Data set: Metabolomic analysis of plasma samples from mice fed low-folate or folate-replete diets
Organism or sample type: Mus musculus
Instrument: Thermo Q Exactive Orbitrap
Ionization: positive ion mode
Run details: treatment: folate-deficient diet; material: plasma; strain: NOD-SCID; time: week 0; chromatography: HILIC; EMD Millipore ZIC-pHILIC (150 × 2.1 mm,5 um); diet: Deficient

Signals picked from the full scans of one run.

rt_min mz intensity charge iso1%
5.79 141.123 1.1e5 - -
5.79 316.136 1.1e5 - -
5.79 331.002 1.0e5 - -
5.79 185.077 8.9e4 - -
5.81 829.418 7.0e5 - -
5.81 132.097 6.0e5 - -
5.81 843.069 2.3e5 - -
5.81 86.951 2.2e5 - -
5.81 89.618 2.2e5 - -
5.81 87.511 2.0e5 - -
5.81 209.128 1.8e5 - -
5.81 843.403 1.7e5 - -
5.81 167.081 1.5e5 - -
5.81 861.088 1.4e5 - -
5.81 129.066 1.3e5 - -
5.81 180.146 1.2e5 - -
5.81 89.729 1.2e5 - -
5.81 72.081 1.2e5 - -
5.81 628.537 1.1e5 - -
5.81 96.863 9.9e4 - -
5.81 876.796 9.7e4 - -
5.81 90.065 9.2e4 - -
5.81 248.164 9.0e4 - -
5.83 205.120 6.9e5 - -
5.83 92.008 3.1e5 - -
5.83 325.053 2.2e5 - -
5.83 829.752 2.1e5 - -
5.83 162.076 1.9e5 - -
5.83 216.098 1.5e5 - -
5.83 208.191 1.5e5 - -
5.83 163.075 1.3e5 - -
5.83 758.637 1.2e5 - -
5.83 745.556 1.2e5 - -
5.83 90.066 1.2e5 - -
5.83 210.079 1.1e5 - -
5.83 422.184 1.1e5 - -
5.83 153.066 1.1e5 - -
5.83 228.123 1.1e5 - -
5.83 92.732 1.0e5 - -
5.83 92.676 1.0e5 - -
5.83 162.112 9.7e4 - -
5.85 369.351 7.1e5 - -
5.85 303.071 6.8e5 1 20
5.85 383.217 5.6e5 - -
5.85 860.754 2.5e5 - -
5.85 754.286 1.4e5 - -
5.85 92.602 1.0e5 - -
5.85 821.586 9.0e4 - -
5.87 91.971 2.6e5 - -
5.87 221.092 2.5e5 - -
5.87 247.129 2.0e5 - -
5.87 154.123 1.4e5 - -
5.87 92.639 1.4e5 - -
5.87 702.561 1.3e5 - -
5.87 86.076 9.7e4 - -
5.87 227.103 9.2e4 - -
5.88 835.074 1.1e6 1 62
5.88 621.063 3.1e5 - -
5.88 92.045 2.7e5 - -
5.88 840.398 2.0e5 3 135
5.88 480.244 1.7e5 - -
5.88 836.745 1.7e5 - -
5.88 172.097 1.6e5 - -
5.88 187.108 1.2e5 - -
5.88 126.055 1.1e5 - -
5.90 151.144 6.7e5 - -
5.90 204.104 3.9e5 - -
5.90 229.118 3.7e5 - -
5.90 677.210 1.7e5 - -
5.90 200.092 1.3e5 - -
5.92 204.110 1.1e6 1 20
5.92 204.197 1.0e6 1 13
5.92 204.139 5.8e5 - -
5.92 127.039 3.1e5 - -
5.92 836.410 3.1e5 - -
5.92 842.735 3.0e5 - -
5.92 89.617 2.2e5 - -
5.92 226.118 1.9e5 - -
5.92 657.203 1.1e5 - -
5.92 790.618 9.1e4 - -
5.94 874.785 2.9e5 - -
5.94 228.098 2.9e5 - -
5.94 121.028 2.5e5 - -
5.94 326.160 2.0e5 - -
5.94 203.183 1.6e5 - -
5.94 92.639 1.4e5 - -
5.94 189.087 1.2e5 - -
5.94 801.618 1.2e5 - -
5.96 100.112 3.7e5 - -
5.96 313.176 2.8e5 - -
5.96 116.071 1.8e5 - -
5.96 162.055 1.6e5 - -
5.98 145.050 1.1e6 - -
5.98 186.112 9.3e5 - -
5.98 207.130 3.7e5 - -
5.98 160.133 3.7e5 - -
5.98 621.313 3.1e5 - -
5.98 231.143 2.8e5 - -
5.98 281.149 2.0e5 - -
5.98 210.899 1.6e5 - -
